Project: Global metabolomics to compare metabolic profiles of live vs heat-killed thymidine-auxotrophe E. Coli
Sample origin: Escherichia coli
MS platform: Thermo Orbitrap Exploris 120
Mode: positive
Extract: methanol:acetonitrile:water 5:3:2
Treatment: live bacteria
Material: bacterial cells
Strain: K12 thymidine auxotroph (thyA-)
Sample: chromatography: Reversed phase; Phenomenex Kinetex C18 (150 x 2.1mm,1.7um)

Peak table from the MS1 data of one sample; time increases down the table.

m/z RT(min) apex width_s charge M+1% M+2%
96.515 3.84 2.7e5 6 - - -
175.492 3.84 1.5e5 4 - - -
170.469 3.85 1.3e5 2 - - -
119.029 3.86 2.6e5 2 - - -
902.608 3.86 2.6e5 4 - - -
77.001 3.86 1.6e5 9 - - -
166.954 3.86 1.4e5 3 - - -
187.958 3.86 1.1e5 10 - - -
98.016 3.86 2.4e5 3 - - -
306.892 3.86 1.6e5 4 - - -
67.996 3.87 1.4e5 6 - - -
150.128 3.87 1.4e5 7 - - -
184.989 3.87 1.0e5 9 - - -
78.999 3.87 1.4e5 5 - - -
94.547 3.87 1.2e5 2 - - -
172.991 3.88 1.3e5 2 - - -
112.967 3.88 1.1e5 6 - - -
149.940 3.88 1.1e5 4 - - -
249.957 3.88 8.1e4 5 - - -
247.943 3.88 1.6e5 5 - - -
150.014 3.88 1.5e5 4 - - -
197.001 3.88 1.1e5 10 - - -
132.975 3.88 9.3e4 8 - - -
199.029 3.89 2.0e5 12 - - -
173.960 3.89 1.5e5 4 - - -
154.986 3.89 1.3e5 4 - - -
96.515 3.89 1.3e5 6 - - -
109.516 3.89 1.2e5 2 - - -
246.863 3.89 1.1e5 7 - - -
158.963 3.89 8.2e4 3 - - -
99.011 3.89 7.0e5 14 - - -
252.973 3.90 1.3e5 9 - - -
143.981 3.90 9.7e4 1 - - -
131.035 3.90 2.9e5 1 - - -
145.035 3.90 1.3e5 17 - - -
118.017 3.90 1.1e5 2 - - -
191.001 3.90 9.4e4 10 - - -
329.918 3.91 1.2e5 3 - - -
160.984 3.91 1.1e5 5 - - -
130.159 3.91 9.0e4 4 - - -
182.979 3.92 1.3e5 4 - - -
160.972 3.92 1.2e5 6 - - -
280.915 3.92 8.8e4 2 - - -
140.041 3.92 7.9e4 4 - - -
168.484 3.92 3.0e5 4 - - -
974.891 3.92 1.5e5 2 - - -
101.011 3.92 1.3e5 2 - - -
481.725 3.92 1.0e5 1 - - -
94.547 3.92 9.7e4 9 - - -
153.998 3.92 6.7e4 6 - - -
193.989 3.92 6.6e4 5 - - -
90.005 3.92 5.7e5 19 - - -
119.029 3.92 2.8e5 5 - - -
146.973 3.92 1.4e5 3 - - -
112.528 3.93 3.9e5 19 - - -
69.495 3.93 7.2e4 4 - - -
810.972 3.93 1.6e5 6 - - -
120.536 3.93 1.2e5 5 - - -
83.038 3.93 1.2e5 9 - - -
150.996 3.93 1.0e5 4 - - -
404.816 3.94 2.4e5 11 - - -
131.023 3.94 1.3e5 3 - - -
72.937 3.94 1.2e5 6 - - -
78.500 3.94 1.2e5 2 - - -
312.943 3.94 8.4e4 2 - - -
249.939 3.94 8.0e4 10 - - -
318.792 3.94 6.0e4 4 - - -
174.021 3.94 2.0e5 12 - - -
156.011 3.94 2.0e5 18 - - -
326.920 3.94 1.9e5 12 - - -
182.990 3.94 1.4e5 6 - - -
104.031 3.94 1.2e5 7 - - -
355.876 3.94 9.9e4 7 - - -
148.019 3.94 9.4e4 5 - - -
120.037 3.95 1.5e5 4 - - -
69.994 3.95 1.3e5 5 - - -
127.972 3.95 9.6e4 9 - - -
161.970 3.95 8.9e4 9 - - -
190.003 3.95 8.2e4 2 - - -
92.005 3.95 7.1e4 5 - - -
125.536 3.95 6.5e4 2 - - -
190.967 3.95 8.2e4 1 - - -
122.097 3.95 6.0e4 2 - - -
114.964 3.96 4.5e5 19 - - -
146.961 3.96 1.9e5 15 - - -
155.974 3.96 1.5e5 9 - - -
163.491 3.96 1.3e5 2 - - -
160.973 3.96 1.0e5 8 - - -
69.495 3.96 9.4e4 4 - - -
274.901 3.96 9.1e4 7 - - -
250.973 3.96 6.8e4 1 - - -
130.522 3.96 5.0e5 5 - - -
98.016 3.96 3.2e5 3 - - -
172.006 3.96 3.1e5 20 - - -
98.015 3.96 1.7e5 10 - - -
101.012 3.96 1.4e5 3 - - -
89.003 3.96 1.2e5 5 - - -
130.008 3.96 1.1e5 6 - - -
157.006 3.96 9.7e4 2 - - -
174.977 3.96 9.0e4 2 - - -
